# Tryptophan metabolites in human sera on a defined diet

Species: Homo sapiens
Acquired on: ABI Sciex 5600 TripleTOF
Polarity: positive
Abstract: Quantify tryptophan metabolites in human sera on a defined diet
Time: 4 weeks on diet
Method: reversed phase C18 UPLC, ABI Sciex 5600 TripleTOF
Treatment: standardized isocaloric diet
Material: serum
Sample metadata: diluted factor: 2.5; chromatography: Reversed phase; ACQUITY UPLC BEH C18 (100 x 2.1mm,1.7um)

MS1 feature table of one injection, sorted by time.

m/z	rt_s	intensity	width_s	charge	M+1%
81.076	913	8.2e2	9	-	-
294.275	913	7.7e2	9	-	-
95.093	913	6.2e2	12	-	-
79.060	913	6.0e2	11	-	-
150.103	913	4.7e2	9	-	-
174.650	913	1.3e2	16	-	-
383.327	915	6.4e2	11	-	-
282.281	915	1.8e2	41	-	-
433.418	915	1.2e2	18	-	-
293.239	915	8.0e1	16	-	-
409.304	918	8.1e2	9	-	-
321.277	918	7.7e2	9	1	33
276.307	918	2.9e2	9	-	-
445.420	918	2.6e2	25	-	-
433.424	918	1.7e2	28	-	-
212.224	918	1.6e2	9	-	-
436.372	918	1.6e2	21	-	-
184.188	918	1.1e2	11	-	-
226.240	918	1.1e2	14	-	-
198.205	918	7.5e1	16	-	-
127.050	918	6.3e1	14	-	-
324.327	920	8.5e2	9	-	-
275.304	920	8.2e2	11	-	-
447.400	920	6.2e2	14	1	41
347.313	920	4.3e2	11	-	-
419.364	920	4.0e2	11	-	-
470.447	920	2.5e2	9	-	-
229.167	920	1.2e2	53	-	-
331.303	922	8.0e2	9	-	-
491.429	922	6.6e2	14	-	-
389.314	922	5.2e2	23	-	-
469.381	922	2.3e2	23	-	-
459.362	922	2.2e2	23	-	-
249.211	922	1.8e2	9	-	-
435.403	922	1.7e2	18	-	-
401.387	922	1.6e2	28	-	-
396.389	922	1.3e2	11	-	-
437.375	922	1.2e2	21	-	-
315.290	925	8.3e2	16	2	38
95.093	925	7.2e2	11	-	-
